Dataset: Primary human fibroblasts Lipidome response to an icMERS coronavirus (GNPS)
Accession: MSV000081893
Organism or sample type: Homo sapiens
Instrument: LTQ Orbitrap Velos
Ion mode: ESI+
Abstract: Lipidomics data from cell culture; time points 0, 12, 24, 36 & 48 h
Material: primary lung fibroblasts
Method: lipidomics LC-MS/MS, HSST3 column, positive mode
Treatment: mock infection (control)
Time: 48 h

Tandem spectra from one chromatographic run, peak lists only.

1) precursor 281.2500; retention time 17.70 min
mz,intensity
109.069,2
115.090,4
123.047,2
137.102,3
139.103,2
149.125,2
151.127,2
155.067,4
163.128,2
165.198,2
169.184,4
179.102,2
189.195,2
193.108,3
197.209,2
205.180,2
207.153,6
211.085,4
221.236,3
223.136,5
225.135,6
235.228,14
239.133,2
245.231,22
246.194,3
249.083,3
263.213,100
264.217,9

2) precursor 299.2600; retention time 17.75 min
mz,intensity
127.098,3
135.126,16
143.029,2
149.128,4
151.077,2
157.125,2
172.134,2
197.206,3
199.231,4
201.073,3
207.220,2
211.173,6
215.170,5
225.115,6
229.270,4
233.295,4
239.268,5
243.245,12
246.301,4
253.260,9
257.177,9
263.310,15
264.311,22
267.280,4
271.297,36
281.242,100
282.271,59
283.035,3

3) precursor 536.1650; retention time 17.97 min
mz,intensity
147.065,3
149.044,50
167.055,15
221.083,10
223.063,10
225.042,4
239.093,7
281.050,60
283.030,1
297.081,2
299.061,100
326.965,5
341.017,9
344.975,20
355.069,3
359.028,16
399.003,1
415.035,46
503.106,3

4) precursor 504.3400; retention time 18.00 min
mz,intensity
103.039,100
104.042,29
105.043,13
108.044,7
121.064,21
122.068,8
123.071,1
133.085,1
147.065,4
147.081,4
148.068,2
148.083,1
165.031,2
165.090,11
166.094,9
167.096,3
209.116,3
210.120,3
211.120,1
233.190,7
234.192,8
235.194,5
277.216,5
278.219,6
279.222,6
354.190,4
368.193,2
375.189,2

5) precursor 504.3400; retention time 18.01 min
mz,intensity
103.040,2
165.079,2
166.116,2
209.131,7
210.132,6
211.102,3
235.167,7
236.114,4
237.090,2
253.229,1
254.139,1
277.328,2
278.279,3
279.249,4
280.255,2
298.191,2
321.266,2
322.392,4
323.292,3
361.313,2
362.428,2
363.328,11
373.260,34
374.246,100
375.232,81
376.149,1
486.406,30
487.395,53

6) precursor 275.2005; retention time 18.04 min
mz,intensity
135.110,4
149.159,8
153.155,3
163.110,2
165.127,3
173.159,3
175.217,2
177.156,16
179.202,4
185.145,2
187.071,2
189.231,5
191.086,85
191.832,2
193.138,2
201.201,7
203.216,6
205.143,10
215.184,8
217.174,10
219.193,15
229.197,6
231.237,7
233.245,7
239.232,3
247.225,5
257.186,100
258.209,10

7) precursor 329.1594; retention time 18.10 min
mz,intensity
135.003,7
169.141,7
170.099,7
171.142,8
175.129,7
183.198,6
187.040,37
191.043,11
203.183,7
207.168,11
213.073,18
217.133,19
227.199,5
245.231,15
251.070,14
252.997,41
255.112,10
259.159,10
268.202,47
269.210,55
271.224,12
273.046,100
283.319,11
293.213,9
297.172,9
301.238,7
311.180,98
312.264,16

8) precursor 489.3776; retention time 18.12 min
mz,intensity
140.187,2
223.164,1
233.092,4
293.199,2
335.276,8
362.263,2
369.189,2
377.273,100
378.106,3
383.178,2
401.210,2
415.326,1
417.457,2
429.272,2
431.366,1
433.290,1
443.428,1
453.415,1
471.336,13
472.367,9
474.428,5

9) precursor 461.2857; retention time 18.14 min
mz,intensity
255.163,5
286.167,5
287.163,7
306.116,4
321.369,9
331.269,5
333.251,6
339.200,14
348.314,33
349.304,19
359.336,5
361.353,6
387.274,17
389.419,5
401.351,16
403.383,10
404.352,6
405.263,66
415.352,9
417.396,4
425.440,15
429.345,6
431.357,5
442.396,8
443.385,100
444.417,30
446.389,8
452.759,4

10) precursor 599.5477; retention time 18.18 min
mz,intensity
216.121,1
228.167,1
298.285,1
348.317,6
373.293,2
374.395,1
385.300,2
399.375,1
460.468,57
461.504,5
467.546,2
486.551,12
487.500,100
497.785,1
503.044,1
511.462,1
523.605,2
525.345,1
538.175,2
539.427,3
541.522,2
543.346,3
581.519,6
582.435,4
590.885,3

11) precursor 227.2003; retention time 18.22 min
mz,intensity
99.100,4
101.122,1
121.129,3
127.140,6
135.138,2
137.086,1
141.082,2
149.155,3
151.145,9
153.199,1
157.094,3
166.211,1
169.173,23
177.061,1
180.161,2
183.230,2
185.188,3
191.187,38
192.051,1
193.033,1
199.201,3
209.251,100
210.243,7
221.223,2

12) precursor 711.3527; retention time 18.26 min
mz,intensity
367.141,14
385.233,10
413.185,10
429.289,9
455.433,9
523.351,10
525.601,12
581.360,17
599.567,23
623.493,30
624.501,27
632.621,9
635.656,17
637.605,10
651.544,36
652.772,19
653.591,38
655.394,18
666.918,11
667.786,12
675.871,20
679.586,27
680.995,12
692.707,45
693.562,100
694.629,54
702.577,18
703.665,19

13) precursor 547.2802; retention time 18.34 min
mz,intensity
90.063,5
103.039,100
104.042,13
121.064,20
122.068,5
133.086,41
134.089,9
147.080,6
165.090,25
166.094,12
167.979,19
185.989,8
209.117,10
233.189,7
234.192,7
247.205,11
248.207,8
277.216,8
278.219,15
291.230,7
292.235,18
349.257,53
393.319,13
435.318,29
461.382,94
485.206,6
486.206,10
504.216,5

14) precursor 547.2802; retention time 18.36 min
mz,intensity
235.099,2
277.239,1
349.304,8
403.289,3
404.347,1
417.275,9
418.333,2
435.376,11
461.456,28
485.340,4
486.404,2
489.382,1
517.563,1
528.505,3
529.496,100
530.433,86
531.381,2

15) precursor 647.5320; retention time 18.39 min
mz,intensity
140.155,3
396.311,5
437.536,1
460.522,4
486.480,2
488.510,1
508.512,63
517.557,2
526.550,9
534.526,4
535.501,100
536.423,2
546.358,1
562.381,3
573.575,1
589.511,2
600.601,31
601.568,1
615.634,1
629.600,12
630.642,3
638.665,3

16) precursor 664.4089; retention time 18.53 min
mz,intensity
97.065,3
115.075,100
117.036,2
133.085,2
140.143,4
157.085,3
184.073,5
189.093,3
229.143,2
231.104,2
277.217,1
495.266,1
496.268,3
551.397,2
552.331,3
558.482,1
608.391,1
631.499,4
632.504,3

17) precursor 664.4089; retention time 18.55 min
mz,intensity
156.931,28
229.036,4
271.005,27
343.257,2
345.211,2
385.044,3
403.413,2
459.303,3
501.251,3
524.379,6
525.424,4
543.806,2
551.422,14
552.520,12
559.509,2
573.414,4
607.586,5
608.457,31
609.350,2
613.229,3
614.262,8
615.384,100
616.408,2
617.886,2
631.620,4
632.617,6
646.501,7
647.487,20

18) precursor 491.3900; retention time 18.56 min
mz,intensity
105.070,8
106.073,4
140.107,2
156.138,1
209.150,1
225.145,11
233.150,1
276.205,7
289.213,6
306.203,3
307.223,1
337.270,2
362.265,2
363.273,2
378.263,1
379.268,100
491.392,28

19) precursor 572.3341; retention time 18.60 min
mz,intensity
124.958,1
184.065,100
184.890,4
256.306,3
299.342,1
383.256,2
459.419,1
460.542,2
485.486,1
509.511,1
510.484,1
511.419,1
512.387,3
513.373,1
514.485,2
517.435,2
519.446,2
527.607,1
536.902,1
537.568,2
540.391,2
542.494,1
553.526,3
554.543,18
555.439,15
560.589,2
563.715,32
564.553,8

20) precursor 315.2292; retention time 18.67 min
mz,intensity
117.097,28
133.087,17
149.098,17
165.136,30
189.157,8
191.203,11
193.245,15
203.117,9
209.165,44
227.147,8
231.209,10
233.144,12
241.217,13
243.254,11
245.228,15
253.185,7
255.283,10
257.221,7
259.317,21
269.064,12
271.219,9
273.247,16
279.303,9
286.349,9
287.333,12
296.266,10
297.224,100
298.309,11

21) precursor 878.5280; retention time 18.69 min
mz,intensity
229.138,10
271.043,88
343.255,4
385.155,22
403.382,4
457.418,7
496.504,2
498.277,2
499.199,15
517.413,5
571.431,6
573.618,2
613.446,6
631.518,3
685.572,3
687.420,3
693.642,5
727.561,4
729.655,2
739.769,2
791.604,8
801.558,10
842.100,13
843.513,100
844.863,2
846.596,2
860.561,6
861.788,19

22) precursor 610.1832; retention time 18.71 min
mz,intensity
147.065,1
149.044,16
167.055,4
184.073,1
221.083,25
225.042,3
239.094,17
266.998,4
268.977,1
281.050,13
285.009,27
299.061,21
326.964,1
339.038,1
344.975,5
355.069,100
359.027,1
373.079,2
400.983,10
415.035,10
418.994,7
489.054,2

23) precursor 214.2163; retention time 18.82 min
mz,intensity
71.955,1
83.112,4
97.132,1
107.146,2
109.148,2
113.153,5
121.066,1
125.101,3
139.029,3
140.161,2
146.182,5
151.185,2
154.060,10
155.199,7
156.188,9
158.034,100
161.130,7
172.211,15
179.193,38
179.904,3
186.198,5
187.035,2
196.212,58
197.221,42

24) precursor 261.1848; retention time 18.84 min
mz,intensity
107.142,2
121.145,4
123.148,3
135.082,8
139.131,4
147.158,2
149.029,34
151.178,2
161.127,3
163.129,9
173.113,2
175.090,3
177.125,18
185.190,2
187.195,8
191.101,42
201.175,6
203.134,23
204.161,3
205.145,42
215.180,6
217.032,5
219.206,12
225.189,2
233.181,5
242.278,4
243.165,100
244.136,6

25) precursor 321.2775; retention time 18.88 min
mz,intensity
109.053,4
123.097,7
137.168,5
149.169,6
151.121,6
163.120,4
165.210,3
179.218,4
181.153,3
193.186,4
195.207,6
209.131,100
210.013,3
219.188,5
223.167,3
235.283,3
237.252,8
245.297,3
247.231,5
251.256,4
261.298,6
263.239,8
265.224,6
275.336,5
285.269,12
303.270,75
304.163,3
321.274,94

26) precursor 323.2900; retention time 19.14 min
mz,intensity
95.086,2
109.088,4
123.089,14
149.127,8
151.199,5
155.165,2
177.161,4
179.214,2
181.203,4
191.180,6
193.246,4
195.211,3
197.124,2
201.130,7
209.195,6
211.229,3
221.279,3
249.266,4
253.155,3
263.216,4
265.274,5
267.222,15
281.302,2
287.306,26
291.312,2
304.371,3
305.324,100
306.321,6

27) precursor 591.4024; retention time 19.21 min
mz,intensity
347.385,1
419.446,1
451.480,1
462.418,1
473.358,1
478.474,4
479.478,2
497.303,1
503.535,2
515.416,2
517.475,1
530.793,1
531.487,2
533.358,100
535.379,2
545.367,2
548.026,1
555.523,3
556.541,1
559.669,2
566.775,1
573.522,10
574.525,39
580.350,1

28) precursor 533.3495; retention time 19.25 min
mz,intensity
255.181,5
389.364,4
390.325,12
391.283,9
392.439,27
403.365,7
421.415,13
435.407,4
439.426,4
445.401,7
446.483,4
457.427,9
459.322,6
461.269,4
471.423,6
472.359,7
473.480,24
474.705,7
475.460,31
477.215,22
487.492,4
489.326,9
497.326,19
501.345,7
514.444,8
515.392,100
516.409,46
524.946,8

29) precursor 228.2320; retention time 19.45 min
mz,intensity
60.036,5
86.105,3
111.064,3
112.050,4
113.093,3
121.126,2
133.030,6
134.176,14
139.165,2
142.185,9
144.085,5
150.148,2
153.195,3
157.117,2
165.149,9
166.131,50
169.118,11
172.196,11
175.186,21
182.230,16
186.152,14
192.181,36
193.198,84
200.183,5
210.164,98
211.231,100
225.272,2
228.231,76

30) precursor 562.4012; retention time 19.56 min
mz,intensity
136.153,2
281.276,10
282.304,4
338.410,3
418.406,3
420.482,3
444.458,2
450.424,6
475.369,5
476.515,2
487.357,3
488.436,3
489.419,4
499.514,3
500.446,2
502.461,4
503.467,2
504.399,10
507.322,2
509.517,3
526.455,2
527.468,3
530.518,5
543.592,10
544.506,50
545.461,70
553.598,100
554.555,5

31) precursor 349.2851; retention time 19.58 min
mz,intensity
109.063,5
123.133,6
137.092,4
149.111,6
163.170,4
165.211,3
167.159,4
179.211,5
189.214,3
191.224,9
195.186,4
205.264,3
233.223,8
235.254,3
247.230,6
251.290,3
265.246,5
275.326,4
279.250,6
285.257,9
289.313,7
291.336,10
293.261,6
303.285,12
313.334,12
317.257,7
331.323,100
332.301,6

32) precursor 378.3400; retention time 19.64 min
mz,intensity
88.111,56
115.126,5
137.178,4
193.224,5
235.220,4
238.174,5
248.205,4
254.241,5
256.210,6
262.204,3
273.301,4
276.205,4
290.181,5
291.349,8
302.293,4
304.338,6
318.309,12
319.335,4
320.242,7
322.242,6
333.289,4
336.325,4
343.348,9
346.358,11
360.319,100
361.341,50
362.209,6
363.357,7

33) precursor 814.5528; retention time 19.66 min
mz,intensity
255.216,25
255.843,1
515.477,2
543.362,1
559.410,1
629.678,12
703.456,3
709.595,1
753.611,1
796.682,5
797.645,100
798.533,2

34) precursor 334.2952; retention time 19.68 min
mz,intensity
71.086,4
85.041,8
97.085,7
99.069,5
111.118,4
113.024,29
123.155,2
125.130,2
127.168,2
131.023,100
137.159,4
163.149,4
167.169,2
169.150,2
193.246,3
211.192,4
212.170,8
230.285,2
233.209,6
250.207,2
264.173,2
274.232,3
278.340,3
296.302,10
298.333,4
299.287,4
316.273,29
317.231,11

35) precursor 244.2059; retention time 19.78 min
mz,intensity
121.062,2
123.046,1
136.177,1
155.065,2
167.102,6
168.139,1
174.195,1
184.147,4
185.203,1
191.164,2
198.224,4
199.232,2
202.158,2
209.114,20
212.216,1
216.147,1
226.170,100
227.176,42

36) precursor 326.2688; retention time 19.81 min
mz,intensity
95.085,1
97.101,1
109.101,1
284.294,26
298.310,100

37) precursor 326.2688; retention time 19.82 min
mz,intensity
165.144,2
183.097,100
238.259,1
256.300,1
266.323,1
269.270,2
270.266,7
284.350,16
291.342,7
294.360,3
299.317,2
307.302,2
308.343,29
309.317,31

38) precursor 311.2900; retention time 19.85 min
mz,intensity
81.098,4
95.121,14
97.134,5
109.112,38
111.130,9
123.118,23
125.120,12
127.071,14
137.138,20
149.155,10
151.164,100
153.140,3
163.154,6
165.167,39
165.818,3
167.142,4
177.185,9
179.192,21
191.184,27
193.212,8
205.208,14
219.247,6
233.249,25
249.302,12
267.257,6
275.300,81
275.943,4
293.321,49

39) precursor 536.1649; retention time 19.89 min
mz,intensity
103.039,2
147.065,3
149.044,54
167.055,16
184.073,7
221.084,12
223.063,9
225.042,4
239.094,7
255.232,3
281.050,61
283.031,1
297.082,1
299.061,100
326.964,5
341.017,9
344.975,24
355.069,3
359.027,16
415.035,38
503.102,2

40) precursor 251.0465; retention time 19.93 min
mz,intensity
85.094,3
117.093,3
121.154,5
123.163,10
124.031,2
135.161,3
137.089,8
139.158,3
149.169,8
151.165,7
153.177,3
155.062,4
163.166,2
165.203,4
167.206,7
175.119,11
177.217,5
179.137,4
181.182,4
191.165,10
193.129,11
194.849,12
205.230,10
209.169,9
215.216,5
223.212,3
233.157,100
234.059,6

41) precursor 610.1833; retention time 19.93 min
mz,intensity
133.086,1
149.044,16
167.055,5
184.073,2
221.083,25
225.042,3
239.094,16
266.998,4
281.050,12
285.009,27
299.061,21
326.964,1
344.975,5
355.069,100
373.079,2
400.983,11
415.035,10
418.994,7
489.054,3
526.362,2

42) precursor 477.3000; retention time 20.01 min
mz,intensity
95.085,2
102.128,100
109.101,3
121.101,2
123.041,1
123.080,3
123.116,4
135.081,1
137.096,2
149.058,3
149.096,1
151.148,2
163.147,1
175.148,1
193.082,2
195.137,2
243.135,11
252.049,1
307.108,3
308.112,7
309.114,8
363.169,2
364.175,11
365.177,18
415.390,1
441.372,1
459.337,2
459.388,3

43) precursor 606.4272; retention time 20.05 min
mz,intensity
184.149,15
247.299,8
265.292,34
353.293,11
380.396,9
381.417,15
466.534,14
467.507,9
492.661,35
493.497,100
494.503,51
519.407,7
521.397,7
531.608,9
543.399,8
546.673,6
548.262,13
549.367,8
550.452,6
551.447,16
559.108,6
570.580,8
571.443,10
574.493,12
588.484,45
589.509,41
595.651,6
598.458,10

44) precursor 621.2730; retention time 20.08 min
mz,intensity
147.116,1
184.073,1
239.046,1
253.098,1
295.109,1
369.182,2
377.054,6
433.116,11
509.147,15
565.209,94
621.272,100

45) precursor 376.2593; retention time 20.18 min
mz,intensity
155.949,6
209.103,6
293.235,30
302.242,16
316.189,8
320.294,12
331.287,5
340.249,8
341.311,11
348.286,8
358.289,100
359.209,40

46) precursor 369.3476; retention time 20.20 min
mz,intensity
197.236,12
211.215,4
212.224,5
213.233,5
228.214,9
229.210,11
231.239,4
239.272,4
243.207,9
247.232,6
253.313,4
281.210,10
291.311,7
295.325,7
309.271,42
310.291,4
311.344,6
313.207,14
315.387,4
322.390,4
323.373,10
324.402,5
327.217,33
333.350,10
334.358,5
351.318,100
352.344,39
354.367,11

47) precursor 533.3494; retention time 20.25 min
mz,intensity
211.238,5
255.239,34
271.241,6
285.225,6
329.337,14
375.719,10
383.425,6
393.455,9
400.452,5
403.477,5
415.426,8
420.685,12
421.507,12
435.934,6
445.483,6
459.336,10
473.342,7
475.458,23
477.271,70
487.082,9
489.553,21
496.027,9
498.478,8
501.091,15
514.624,15
515.505,100
516.408,45
524.992,46

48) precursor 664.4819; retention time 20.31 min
mz,intensity
184.065,3
190.172,3
309.314,3
490.476,5
550.552,3
551.424,6
552.428,26
560.063,3
577.598,3
580.570,3
588.538,3
601.557,5
604.479,4
605.905,20
606.612,66
607.631,11
608.472,100
615.425,3
628.597,3
629.548,6
630.692,3
632.300,5
637.739,4
646.526,31
647.555,36
648.415,3
653.402,9
656.045,3

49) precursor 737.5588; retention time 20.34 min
mz,intensity
401.233,8
455.229,9
505.475,12
552.515,20
605.567,23
607.293,19
613.904,14
625.788,13
637.488,9
639.692,26
649.473,11
650.579,100
652.391,14
661.369,17
663.522,17
677.432,22
678.528,11
679.552,39
680.763,11
681.563,21
687.545,11
693.511,19
701.278,13
703.507,11
705.652,21
719.649,81
720.667,54
728.947,21

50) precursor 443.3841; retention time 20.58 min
mz,intensity
123.124,5
237.094,6
255.134,6
265.110,17
285.256,5
299.322,19
300.168,16
311.300,7
317.326,5
321.252,5
341.402,10
354.382,6
359.413,10
361.381,5
365.290,5
369.388,7
373.390,7
383.409,11
384.464,5
385.368,10
387.376,14
397.435,13
398.401,7
399.387,5
401.443,5
411.294,9
425.306,100
426.354,31

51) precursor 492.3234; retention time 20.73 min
mz,intensity
351.395,2
352.374,1
362.400,2
380.380,4
393.086,1
417.340,1
419.395,2
432.451,4
434.464,3
435.330,1
436.388,6
446.542,1
456.478,2
457.416,4
460.555,2
473.728,5
475.397,100
476.208,2
477.330,1
483.278,3
484.002,3
